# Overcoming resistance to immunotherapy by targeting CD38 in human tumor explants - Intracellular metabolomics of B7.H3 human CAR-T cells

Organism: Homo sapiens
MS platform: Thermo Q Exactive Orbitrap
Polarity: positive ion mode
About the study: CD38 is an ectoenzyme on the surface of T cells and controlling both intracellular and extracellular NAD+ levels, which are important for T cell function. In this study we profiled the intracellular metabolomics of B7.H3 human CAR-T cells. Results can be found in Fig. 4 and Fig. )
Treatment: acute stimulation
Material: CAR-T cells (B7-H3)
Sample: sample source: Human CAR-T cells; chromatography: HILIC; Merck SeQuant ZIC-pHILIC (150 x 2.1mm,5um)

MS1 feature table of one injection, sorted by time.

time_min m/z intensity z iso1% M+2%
0.38 246.135 1.2e6 - - -
0.38 250.130 1.2e6 - - -
0.38 187.098 1.1e6 - - -
0.38 229.120 1.1e6 - - -
0.38 108.056 1.1e6 - - -
0.38 123.055 1.1e6 - - -
0.38 182.104 1.1e6 - - -
0.38 141.102 1.1e6 - - -
0.38 235.130 1.1e6 - - -
0.38 146.092 1.1e6 - - -
0.38 231.135 1.1e6 - - -
0.38 192.088 1.0e6 - - -
0.38 219.124 1.0e6 - - -
0.38 155.082 1.0e6 - - -
0.38 113.082 1.0e6 - - -
0.38 221.103 1.0e6 - - -
0.38 261.146 1.0e6 - - -
0.38 135.067 9.9e5 - - -
0.38 222.099 9.7e5 - - -
0.38 162.103 9.6e5 - - -
0.38 199.119 9.5e5 - - -
0.38 182.129 9.5e5 - - -
0.38 248.114 9.5e5 - - -
0.38 203.104 9.4e5 - - -
0.38 181.072 9.3e5 - - -
0.38 210.099 9.3e5 - - -
0.38 128.118 9.3e5 - - -
0.38 99.092 9.2e5 - - -
0.38 84.056 9.2e5 - - -
0.38 244.119 9.1e5 - - -
0.38 207.088 9.1e5 - - -
0.38 214.109 9.1e5 - - -
0.38 127.050 9.0e5 - - -
0.38 194.093 8.8e5 - - -
0.38 114.103 8.7e5 - - -
0.38 221.115 8.7e5 - - -
0.38 152.093 8.6e5 - - -
0.38 217.109 8.4e5 - - -
0.38 273.146 8.4e5 - - -
0.38 204.088 8.4e5 - - -
0.38 100.051 8.3e5 - - -
0.38 173.082 8.3e5 - - -
0.38 157.097 8.2e5 - - -
0.38 186.124 8.2e5 - - -
0.38 225.135 8.2e5 - - -
0.38 230.104 8.1e5 - - -
0.38 152.118 8.0e5 - - -
0.38 75.055 7.9e5 - - -
0.38 235.119 7.9e5 - - -
0.38 198.124 7.7e5 - - -
0.38 209.140 7.7e5 - - -
0.38 139.061 7.6e5 - - -
0.38 198.099 7.6e5 - - -
0.38 174.077 7.6e5 - - -
0.38 203.093 7.4e5 - - -
0.38 166.109 7.4e5 - - -
0.38 180.077 7.3e5 - - -
0.38 243.135 7.3e5 - - -
0.38 234.099 7.3e5 - - -
0.38 123.092 7.3e5 - - -
0.38 121.076 7.2e5 - - -
0.38 120.056 7.2e5 - - -
0.38 241.120 7.1e5 - - -
0.38 271.130 7.0e5 - - -
0.38 191.129 6.9e5 - - -
0.38 170.129 6.9e5 - - -
0.38 169.072 6.8e5 - - -
0.38 228.124 6.5e5 - - -
0.38 172.072 6.5e5 - - -
0.38 230.140 6.4e5 - - -
0.38 176.082 6.4e5 - - -
0.38 215.104 6.4e5 - - -
0.38 99.067 6.4e5 - - -
0.38 205.120 6.4e5 - - -
0.38 255.135 6.3e5 - - -
0.38 100.087 6.2e5 - - -
0.38 167.129 6.2e5 - - -
0.38 192.113 6.1e5 - - -
0.38 201.114 6.1e5 - - -
0.38 127.098 6.0e5 - - -
0.38 208.108 6.0e5 - - -
0.38 158.129 5.9e5 - - -
0.38 219.135 5.8e5 - - -
0.38 115.050 5.6e5 - - -
0.38 107.060 5.6e5 - - -
0.38 159.113 5.5e5 - - -
0.38 218.140 5.4e5 - - -
0.38 153.066 5.4e5 - - -
0.38 169.097 5.4e5 - - -
0.38 256.131 5.4e5 - - -
0.38 252.109 5.2e5 - - -
0.38 114.055 5.0e5 - - -
0.38 200.093 5.0e5 - - -
0.38 190.098 4.9e5 - - -
0.38 180.124 4.9e5 - - -
0.38 231.124 4.9e5 - - -
0.38 162.066 4.7e5 - - -
0.38 203.129 4.6e5 - - -
0.38 189.077 4.5e5 - - -
0.38 160.087 4.5e5 - - -
